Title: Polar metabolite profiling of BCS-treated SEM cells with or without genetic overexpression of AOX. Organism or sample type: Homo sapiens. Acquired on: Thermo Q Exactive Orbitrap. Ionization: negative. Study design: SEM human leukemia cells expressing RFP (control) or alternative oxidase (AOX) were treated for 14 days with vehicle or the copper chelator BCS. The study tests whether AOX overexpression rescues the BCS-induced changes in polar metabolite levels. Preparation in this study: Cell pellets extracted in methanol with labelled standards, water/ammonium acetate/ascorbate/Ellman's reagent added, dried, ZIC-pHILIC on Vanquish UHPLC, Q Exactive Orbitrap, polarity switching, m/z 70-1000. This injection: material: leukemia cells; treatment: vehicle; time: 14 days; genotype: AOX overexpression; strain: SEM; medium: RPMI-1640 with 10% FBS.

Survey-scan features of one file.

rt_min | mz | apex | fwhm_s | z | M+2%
2.99 | 93.001 | 7.9e4 | 9 | - | -
2.99 | 766.543 | 7.4e4 | 12 | - | -
3.01 | 179.992 | 4.0e5 | 69 | - | -
3.01 | 100.040 | 3.5e5 | 11 | - | -
3.01 | 116.035 | 1.2e5 | 15 | - | -
3.01 | 133.087 | 1.1e5 | 29 | - | -
3.01 | 178.051 | 9.9e4 | 18 | - | -
3.01 | 131.035 | 9.7e4 | 41 | - | -
3.01 | 151.001 | 9.2e4 | 8 | - | -
3.01 | 170.028 | 8.7e4 | 8 | - | -
3.01 | 114.936 | 7.9e4 | 11 | - | -
3.01 | 371.017 | 7.7e4 | 21 | - | -
3.01 | 284.956 | 6.5e4 | 41 | - | -
3.01 | 222.894 | 5.9e4 | 14 | - | -
3.01 | 322.907 | 5.7e4 | 5 | - | -
3.04 | 224.977 | 8.9e5 | 53 | - | -
3.04 | 353.049 | 8.5e5 | 14 | - | -
3.04 | 179.000 | 5.4e5 | 72 | - | -
3.04 | 442.932 | 1.7e5 | 21 | - | -
3.04 | 123.009 | 1.6e5 | 17 | - | -
3.04 | 137.036 | 1.4e5 | 75 | - | -
3.04 | 149.991 | 1.4e5 | 68 | - | -
3.04 | 180.999 | 1.3e5 | 11 | - | -
3.04 | 130.017 | 9.7e4 | 41 | - | -
3.04 | 227.129 | 6.4e4 | 8 | - | -
3.04 | 431.030 | 5.9e4 | 18 | - | -
3.04 | 638.998 | 5.9e4 | 14 | - | -
3.04 | 221.155 | 5.3e4 | 5 | - | -
3.04 | 355.045 | 5.2e4 | 6 | - | -
3.06 | 366.970 | 9.4e5 | 15 | - | -
3.06 | 126.968 | 3.0e5 | 8 | - | -
3.06 | 133.994 | 2.9e5 | 72 | - | -
3.06 | 368.966 | 1.0e5 | 17 | 1 | -
3.06 | 311.914 | 8.4e4 | 18 | - | -
3.06 | 163.076 | 6.7e4 | 11 | - | -
3.06 | 313.913 | 6.5e4 | 8 | - | -
3.06 | 332.174 | 5.8e4 | 5 | - | -
3.09 | 178.984 | 5.8e5 | 17 | - | -
3.09 | 148.987 | 3.4e5 | 8 | - | -
3.09 | 533.991 | 2.2e5 | 13 | - | -
3.09 | 354.052 | 1.8e5 | 13 | 1 | -
3.09 | 178.926 | 1.7e5 | 6 | - | -
3.09 | 123.902 | 1.1e5 | 15 | - | -
3.09 | 200.002 | 1.1e5 | 32 | - | -
3.09 | 89.027 | 8.9e4 | 21 | - | -
3.09 | 173.118 | 7.4e4 | 9 | - | -
3.09 | 464.991 | 7.0e4 | 65 | - | -
3.09 | 307.212 | 6.8e4 | 11 | - | -
3.09 | 154.087 | 6.3e4 | 27 | - | -
3.09 | 337.906 | 5.6e4 | 9 | - | -
3.11 | 490.881 | 7.5e5 | 47 | 1 | 24
3.11 | 397.947 | 3.5e5 | 24 | - | -
3.11 | 124.994 | 3.3e5 | 38 | - | -
3.11 | 179.055 | 2.2e5 | 23 | - | -
3.11 | 149.042 | 1.5e5 | 23 | - | -
3.11 | 223.980 | 1.4e5 | 56 | - | -
3.11 | 199.982 | 1.3e5 | 18 | - | -
3.11 | 192.012 | 1.1e5 | 24 | - | -
3.11 | 155.071 | 9.0e4 | 14 | - | -
3.11 | 96.999 | 7.9e4 | 8 | - | -
3.11 | 239.140 | 7.3e4 | 3 | - | -
3.11 | 115.004 | 7.1e4 | 8 | - | -
3.11 | 133.017 | 7.0e4 | 9 | - | -
3.11 | 143.035 | 6.4e4 | 15 | - | -
3.11 | 223.071 | 6.4e4 | 11 | - | -
3.11 | 194.987 | 5.4e4 | 20 | - | -
3.11 | 111.045 | 5.3e4 | 12 | - | -
3.14 | 379.006 | 5.9e5 | 3 | 1 | -
3.14 | 422.996 | 4.0e5 | 3 | 1 | -
3.14 | 415.007 | 2.0e5 | 21 | - | -
3.14 | 179.003 | 1.7e5 | 17 | - | -
3.14 | 742.955 | 1.6e5 | 12 | - | -
3.14 | 122.033 | 1.4e5 | 24 | - | -
3.14 | 157.051 | 1.3e5 | 68 | - | -
3.14 | 346.980 | 1.2e5 | 9 | - | -
3.14 | 121.041 | 9.9e4 | 17 | - | -
3.14 | 150.997 | 9.4e4 | 24 | - | -
3.14 | 137.997 | 8.4e4 | 17 | - | -
3.14 | 243.160 | 7.7e4 | 5 | - | -
3.14 | 517.979 | 7.3e4 | 6 | - | -
3.14 | 100.985 | 7.2e4 | 15 | - | -
3.14 | 726.865 | 6.6e4 | 6 | - | -
3.14 | 395.968 | 6.6e4 | 5 | - | -
3.14 | 139.076 | 5.4e4 | 8 | - | -
3.14 | 94.982 | 5.2e4 | 6 | - | -
3.16 | 521.991 | 2.1e5 | 18 | 1 | 10
3.16 | 110.025 | 1.3e5 | 96 | - | -
3.16 | 151.001 | 1.0e5 | 12 | - | -
3.16 | 149.002 | 9.9e4 | 6 | - | -
3.16 | 298.003 | 7.9e4 | 14 | - | -
3.16 | 408.004 | 7.5e4 | 23 | - | -
3.16 | 763.566 | 5.7e4 | 6 | - | -
3.19 | 83.014 | 1.5e5 | 24 | - | -
3.19 | 179.059 | 8.9e4 | 9 | - | -
3.19 | 88.004 | 7.3e4 | 11 | - | -
3.19 | 163.076 | 7.2e4 | 9 | - | -
3.19 | 149.045 | 6.9e4 | 8 | - | -
3.21 | 256.046 | 2.5e5 | 12 | - | -
3.21 | 480.891 | 1.5e5 | 21 | - | -
3.21 | 821.579 | 7.2e4 | 6 | - | -
3.21 | 172.142 | 7.1e4 | 14 | - | -
3.21 | 130.023 | 6.0e4 | 8 | - | -
3.21 | 238.977 | 5.3e4 | 6 | - | -
3.24 | 128.035 | 1.2e5 | 24 | - | -
3.24 | 117.056 | 1.0e5 | 12 | - | -
3.24 | 694.894 | 9.8e4 | 12 | - | -
3.24 | 250.144 | 8.2e4 | 82 | - | -
3.24 | 462.993 | 6.7e4 | 5 | - | -
3.24 | 340.204 | 6.2e4 | 12 | - | -
3.24 | 416.010 | 6.1e4 | 20 | - | -
3.24 | 234.158 | 5.3e4 | 6 | - | -
3.26 | 378.988 | 6.2e5 | 22 | - | -
3.26 | 178.984 | 4.7e5 | 15 | - | -
3.26 | 153.992 | 4.6e5 | 8 | - | -
3.26 | 85.029 | 1.8e5 | 29 | - | -
3.26 | 287.997 | 1.5e5 | 13 | - | -
3.26 | 200.174 | 9.6e4 | 15 | - | -
3.26 | 257.030 | 9.4e4 | 9 | - | -
3.26 | 93.001 | 9.3e4 | 9 | - | -
3.26 | 370.972 | 8.4e4 | 14 | - | -
3.26 | 127.040 | 7.2e4 | 6 | - | -
3.26 | 138.990 | 6.0e4 | 9 | - | -
3.26 | 239.129 | 5.6e4 | 9 | - | -
3.26 | 673.914 | 5.5e4 | 9 | - | -
3.26 | 450.915 | 5.5e4 | 6 | - | -
3.26 | 136.990 | 5.3e4 | 9 | - | -
3.29 | 290.979 | 3.6e5 | 21 | - | -
3.29 | 282.252 | 6.8e4 | 7 | - | -
3.31 | 320.973 | 4.8e5 | 10 | - | -
3.31 | 186.114 | 3.0e5 | 30 | - | -
3.31 | 379.991 | 1.6e5 | 15 | - | -
3.31 | 162.993 | 1.4e5 | 62 | - | -
3.31 | 226.181 | 5.6e4 | 6 | - | -
3.33 | 458.842 | 9.5e4 | 18 | - | -
3.34 | 412.955 | 8.5e5 | 18 | 1 | 5
3.34 | 170.009 | 6.6e5 | 19 | 1 | -
3.34 | 238.072 | 1.2e5 | 13 | - | -
3.34 | 672.909 | 1.1e5 | 16 | - | -
3.34 | 106.995 | 8.9e4 | 9 | - | -
3.34 | 220.147 | 8.4e4 | 6 | - | -
3.36 | 321.965 | 3.1e5 | 10 | - | -
3.36 | 148.988 | 2.9e5 | 18 | - | -
3.36 | 204.981 | 2.5e5 | 15 | - | -
3.36 | 322.980 | 2.4e5 | 16 | - | -
3.36 | 398.002 | 2.3e5 | 31 | - | -
3.36 | 151.001 | 1.2e5 | 12 | - | -
3.36 | 118.041 | 1.1e5 | 45 | - | -
3.36 | 99.045 | 9.0e4 | 21 | - | -
3.36 | 186.965 | 9.0e4 | 6 | - | -
3.36 | 200.965 | 8.3e4 | 10 | - | -
3.36 | 431.031 | 8.2e4 | 4 | - | -
3.36 | 291.982 | 7.4e4 | 13 | - | -
3.38 | 411.017 | 5.7e4 | 10 | - | -
3.39 | 448.920 | 4.1e5 | 21 | - | -
3.39 | 153.988 | 1.7e5 | 6 | - | -
3.39 | 137.940 | 1.6e5 | 15 | - | -
3.39 | 275.987 | 1.4e5 | 9 | - | -
3.39 | 393.989 | 8.4e4 | 9 | - | -
3.39 | 291.949 | 8.0e4 | 6 | - | -
3.39 | 113.024 | 7.9e4 | 9 | - | -
3.39 | 100.985 | 7.3e4 | 7 | - | -
3.39 | 223.134 | 7.3e4 | 9 | - | -
3.39 | 288.015 | 7.2e4 | 13 | - | -
3.39 | 416.915 | 5.8e4 | 6 | - | -
3.41 | 152.971 | 1.2e6 | 40 | - | -
3.41 | 89.024 | 1.0e6 | 22 | - | -
3.41 | 122.007 | 5.8e5 | 31 | - | -
3.41 | 552.934 | 4.6e5 | 12 | - | -
3.41 | 135.030 | 4.6e5 | 15 | - | -
3.41 | 167.994 | 4.1e5 | 16 | - | -
3.41 | 161.009 | 3.1e5 | 10 | - | -
3.41 | 93.034 | 2.2e5 | 34 | - | -
3.41 | 584.909 | 1.8e5 | 7 | - | -
3.41 | 212.965 | 1.7e5 | 7 | - | -
3.41 | 908.840 | 1.7e5 | 12 | - | -
3.41 | 147.030 | 1.5e5 | 75 | - | -
3.41 | 404.930 | 1.5e5 | 19 | - | -
3.41 | 94.996 | 1.4e5 | 6 | - | -
3.41 | 170.991 | 1.2e5 | 7 | - | -
3.41 | 137.997 | 1.1e5 | 6 | - | -
3.41 | 348.980 | 1.1e5 | 12 | - | -
3.41 | 265.147 | 8.6e4 | 51 | - | -
3.41 | 892.841 | 8.5e4 | 7 | - | -
3.41 | 127.968 | 8.5e4 | 6 | - | -
3.41 | 398.996 | 7.1e4 | 24 | - | -
3.44 | 117.019 | 6.1e5 | 12 | - | -
3.44 | 876.869 | 5.4e5 | 16 | - | -
3.44 | 178.985 | 4.5e5 | 19 | - | -
3.44 | 414.919 | 2.3e5 | 14 | - | -
3.44 | 184.952 | 2.2e5 | 10 | - | -
3.44 | 207.995 | 1.7e5 | 60 | - | -
3.44 | 135.971 | 1.2e5 | 12 | - | -
3.44 | 153.959 | 1.2e5 | 12 | - | -
3.44 | 241.144 | 9.9e4 | 15 | - | -
3.44 | 95.014 | 9.5e4 | 7 | - | -
3.44 | 301.995 | 6.9e4 | 12 | - | -
3.46 | 260.923 | 5.0e5 | 28 | - | -
3.46 | 426.961 | 5.0e5 | 6 | - | -
3.46 | 87.045 | 4.5e5 | 180 | - | -
3.46 | 886.859 | 3.1e5 | 16 | - | -
3.46 | 878.865 | 2.3e5 | 12 | - | -
3.46 | 140.971 | 1.4e5 | 9 | - | -
3.46 | 137.978 | 1.2e5 | 6 | - | -
3.46 | 553.940 | 1.2e5 | 9 | - | -
3.46 | 554.933 | 9.6e4 | 9 | - | -
3.46 | 105.019 | 8.1e4 | 12 | - | -
3.46 | 253.217 | 8.1e4 | 6 | - | -
3.46 | 449.922 | 6.9e4 | 16 | - | -
3.48 | 504.915 | 6.3e4 | 9 | - | -
3.49 | 153.988 | 3.4e5 | 6 | - | -
3.49 | 184.969 | 3.1e5 | 6 | - | -
3.49 | 85.029 | 2.4e5 | 16 | - | -
3.49 | 299.044 | 1.5e5 | 6 | - | -
3.49 | 249.170 | 1.4e5 | 4 | - | -
3.51 | 400.948 | 1.4e5 | 13 | - | -
3.51 | 151.963 | 8.8e5 | 37 | - | -
3.51 | 209.002 | 4.5e5 | 63 | - | -
3.51 | 392.986 | 3.6e5 | 17 | - | -
3.51 | 426.704 | 2.8e5 | 9 | - | -
3.51 | 76.970 | 2.5e5 | 99 | - | -
3.51 | 125.997 | 1.8e5 | 9 | - | -
3.51 | 152.938 | 1.3e5 | 10 | - | -
3.51 | 77.027 | 7.0e4 | 6 | - | -
3.54 | 856.885 | 4.1e5 | 18 | - | -
3.54 | 113.960 | 2.2e5 | 16 | - | -
3.54 | 108.975 | 1.8e5 | 12 | - | -
3.54 | 155.988 | 1.7e5 | 10 | - | -
3.54 | 131.071 | 1.5e5 | 6 | - | -
3.56 | 426.891 | 6.4e5 | 16 | - | -
3.56 | 520.963 | 5.3e5 | 10 | - | -
3.56 | 428.873 | 1.4e5 | 15 | - | -
3.56 | 248.973 | 7.3e5 | 88 | - | -
3.56 | 426.975 | 4.0e5 | 13 | - | -
3.56 | 341.957 | 1.9e5 | 9 | - | -
3.56 | 145.051 | 1.5e5 | 12 | - | -
3.56 | 149.042 | 1.3e5 | 16 | - | -
3.56 | 71.014 | 1.3e5 | 22 | - | -
3.56 | 262.961 | 1.2e5 | 7 | - | -
3.58 | 462.900 | 2.6e5 | 31 | - | -
3.59 | 293.967 | 1.2e6 | 32 | - | -
3.59 | 139.989 | 7.2e5 | 6 | - | -
3.59 | 150.986 | 4.6e5 | 19 | - | -
3.59 | 106.995 | 3.5e5 | 12 | - | -
3.59 | 430.940 | 3.1e5 | 12 | - | -
3.59 | 190.970 | 2.2e5 | 18 | - | -
3.61 | 136.994 | 1.2e6 | 87 | - | -
3.61 | 367.971 | 5.3e5 | 27 | - | -
3.61 | 186.965 | 3.9e5 | 13 | - | -
3.61 | 153.988 | 3.6e5 | 10 | - | -
3.61 | 384.943 | 3.0e5 | 10 | - | -
3.61 | 290.957 | 2.4e5 | 16 | - | -
3.61 | 230.962 | 2.3e5 | 4 | - | -
3.61 | 184.895 | 1.9e5 | 15 | - | -
3.61 | 263.955 | 1.0e5 | 6 | - | -
3.63 | 394.770 | 1.8e5 | 6 | - | -
3.64 | 184.970 | 5.0e5 | 7 | - | -
3.64 | 216.933 | 4.8e5 | 30 | - | -
3.64 | 844.897 | 4.1e5 | 13 | - | -
3.64 | 212.965 | 3.7e5 | 13 | - | -
3.64 | 295.964 | 2.5e5 | 14 | - | -
3.66 | 94.996 | 4.9e5 | 13 | - | -
3.66 | 106.736 | 3.6e5 | 26 | - | -
3.66 | 80.980 | 1.7e5 | 6 | - | -
3.68 | 111.009 | 1.1e6 | 10 | - | -
3.68 | 274.983 | 9.7e5 | 29 | - | -
3.68 | 340.953 | 8.2e5 | 31 | - | -
3.68 | 73.029 | 4.1e5 | 10 | - | -
3.68 | 426.709 | 3.1e5 | 11 | - | -
3.68 | 199.948 | 2.2e5 | 16 | - | -
3.71 | 114.968 | 1.2e6 | 35 | - | -
3.71 | 101.024 | 1.0e6 | 12 | - | -
3.71 | 153.007 | 8.3e5 | 28 | - | -
3.71 | 153.988 | 6.7e5 | 6 | - | -
3.71 | 82.996 | 5.4e5 | 13 | - | -
3.71 | 127.971 | 5.1e5 | 25 | - | -
3.71 | 335.946 | 2.2e5 | 18 | - | -
3.73 | 383.950 | 4.3e5 | 17 | - | -
3.73 | 185.960 | 9.1e5 | 38 | - | -
3.73 | 106.996 | 8.7e5 | 9 | - | -
3.73 | 167.988 | 4.6e5 | 27 | - | -
3.73 | 293.952 | 3.1e5 | 12 | - | -
3.73 | 231.954 | 3.0e5 | 4 | - | -
3.76 | 99.009 | 8.0e5 | 15 | - | -
3.76 | 261.958 | 8.0e5 | 25 | - | -
3.76 | 165.992 | 4.6e5 | 6 | - | -
3.78 | 394.761 | 1.1e6 | 10 | - | -
3.81 | 138.002 | 1.0e6 | 12 | - | -
3.81 | 261.973 | 9.4e5 | 6 | - | -
3.81 | 416.946 | 8.0e5 | 16 | - | -
3.81 | 87.996 | 7.4e5 | 6 | - | -
3.81 | 618.958 | 7.3e5 | 22 | - | -
3.81 | 155.963 | 6.5e5 | 25 | - | -
3.81 | 212.984 | 5.9e5 | 6 | - | -
3.81 | 273.999 | 4.0e5 | 3 | - | -
3.83 | 128.964 | 9.9e5 | 32 | - | -
3.83 | 200.956 | 6.7e5 | 25 | - | -
3.85 | 202.987 | 6.7e5 | 6 | - | -
3.85 | 396.173 | 4.7e5 | 9 | - | -
3.88 | 154.993 | 8.3e5 | 9 | - | -
3.90 | 258.099 | 7.4e5 | 6 | - | -
3.90 | 278.983 | 6.3e5 | 6 | - | -
3.90 | 139.029 | 5.4e5 | 9 | - | -
3.92 | 234.985 | 4.6e5 | 14 | - | -
3.93 | 136.004 | 1.1e6 | 16 | - | -
3.93 | 139.023 | 9.1e5 | 6 | - | -
3.93 | 194.011 | 9.1e5 | 6 | - | -
3.93 | 164.017 | 7.0e5 | 9 | - | -
3.93 | 156.966 | 6.6e5 | 35 | - | -
3.93 | 352.980 | 6.2e5 | 12 | - | -
3.93 | 256.237 | 4.7e5 | 4 | - | -
3.95 | 243.989 | 5.1e5 | 4 | - | -
3.95 | 263.973 | 4.0e5 | 4 | - | -
3.97 | 229.999 | 7.4e5 | 11 | - | -
3.98 | 824.910 | 1.2e6 | 9 | - | -
3.98 | 167.988 | 7.4e5 | 7 | - | -
4.00 | 153.988 | 1.2e6 | 6 | - | -
4.00 | 795.939 | 7.4e5 | 6 | - | -
4.02 | 303.957 | 4.7e5 | 15 | - | -
4.03 | 261.990 | 1.1e6 | 6 | - | -
4.03 | 260.968 | 7.0e5 | 6 | - | -
4.03 | 138.943 | 5.8e5 | 7 | - | -
4.03 | 88.106 | 4.4e5 | 10 | - | -
4.05 | 353.975 | 7.3e5 | 16 | - | -
4.07 | 395.925 | 8.8e5 | 21 | - | -
4.07 | 228.008 | 1.2e6 | 12 | - | -
4.07 | 214.995 | 1.2e6 | 13 | - | -
4.07 | 173.006 | 8.9e5 | 15 | - | -
4.07 | 139.029 | 8.2e5 | 12 | - | -
4.07 | 88.106 | 7.2e5 | 15 | - | -
4.07 | 364.991 | 6.0e5 | 6 | - | -
4.09 | 259.949 | 3.7e5 | 6 | - | -
4.10 | 155.976 | 1.2e6 | 25 | - | -
4.12 | 205.974 | 1.2e6 | 16 | - | -
4.12 | 175.486 | 1.2e6 | 7 | - | -
4.12 | 189.992 | 1.1e6 | 23 | - | -
4.12 | 207.982 | 1.0e6 | 12 | - | -
4.12 | 129.019 | 9.7e5 | 10 | - | -
4.15 | 229.016 | 1.1e6 | 9 | - | -
4.17 | 307.022 | 1.1e6 | 23 | - | -
4.17 | 278.983 | 7.3e5 | 18 | - | -
4.20 | 139.030 | 8.1e5 | 6 | - | -
4.20 | 247.977 | 6.3e5 | 5 | - | -
4.22 | 459.912 | 8.5e5 | 6 | - | -
4.25 | 215.987 | 8.7e5 | 6 | - | -
4.27 | 180.988 | 1.1e6 | 9 | - | -
4.29 | 263.972 | 7.0e5 | 18 | - | -
4.29 | 82.996 | 8.6e5 | 7 | - | -
4.32 | 155.976 | 1.1e6 | 10 | - | -
4.34 | 259.949 | 4.7e5 | 10 | - | -
4.34 | 198.986 | 1.0e6 | 9 | - | -
4.34 | 164.017 | 7.0e5 | 7 | - | -
4.37 | 150.002 | 1.2e6 | 10 | - | -
4.39 | 168.045 | 1.2e6 | 23 | - | -
4.39 | 258.033 | 8.3e5 | 7 | - | -
4.44 | 812.922 | 1.1e6 | 9 | - | -
4.44 | 260.093 | 7.2e5 | 9 | - | -
4.53 | 307.015 | 1.2e6 | 7 | - | -
4.56 | 303.957 | 7.5e5 | 12 | - | -
4.56 | 307.127 | 6.9e5 | 4 | - | -
4.56 | 260.969 | 1.2e6 | 7 | - | -
4.59 | 139.029 | 1.1e6 | 10 | - | -
4.66 | 258.873 | 9.3e5 | 6 | - | -
4.68 | 199.990 | 1.2e6 | 18 | - | -
4.71 | 382.947 | 1.2e6 | 7 | - | -
4.76 | 241.974 | 1.1e6 | 12 | - | -
4.81 | 167.005 | 1.2e6 | 7 | - | -
4.86 | 263.972 | 1.2e6 | 15 | - | -
4.86 | 198.986 | 1.1e6 | 6 | - | -
4.88 | 201.996 | 1.1e6 | 12 | - | -
4.90 | 306.841 | 9.8e5 | 16 | - | -
4.93 | 286.971 | 1.1e6 | 16 | - | -
4.93 | 167.988 | 1.1e6 | 7 | - | -
4.95 | 303.957 | 7.6e5 | 10 | - | -
4.95 | 350.953 | 6.0e5 | 6 | - | -
4.95 | 141.985 | 1.2e6 | 7 | - | -
4.98 | 138.968 | 1.1e6 | 6 | - | -
4.98 | 335.016 | 1.1e6 | 7 | - | -
5.00 | 275.012 | 1.0e6 | 4 | - | -
5.00 | 353.974 | 8.6e5 | 8 | - | -
5.03 | 218.990 | 1.0e6 | 6 | - | -
5.05 | 200.983 | 1.2e6 | 12 | - | -
5.15 | 198.986 | 1.2e6 | 9 | - | -
5.17 | 307.127 | 1.2e6 | 28 | - | -
5.22 | 351.010 | 7.3e5 | 7 | - | -
5.22 | 275.013 | 9.3e5 | 8 | - | -
5.25 | 399.959 | 8.9e5 | 4 | - | -
5.34 | 259.094 | 8.5e5 | 6 | - | -
5.47 | 167.988 | 1.2e6 | 6 | - | -
5.47 | 263.973 | 1.1e6 | 15 | - | -
5.48 | 303.957 | 7.2e5 | 25 | - | -
5.51 | 138.942 | 8.6e5 | 7 | - | -
5.53 | 399.960 | 1.1e6 | 11 | - | -
5.54 | 396.176 | 1.2e6 | 10 | - | -
5.56 | 88.218 | 1.1e6 | 12 | - | -
5.59 | 258.033 | 8.2e5 | 4 | - | -
5.68 | 307.128 | 1.1e6 | 9 | - | -
5.71 | 168.045 | 1.2e6 | 7 | - | -
5.71 | 278.984 | 1.1e6 | 4 | - | -
5.71 | 241.974 | 1.1e6 | 6 | - | -
5.73 | 273.966 | 6.2e5 | 6 | - | -
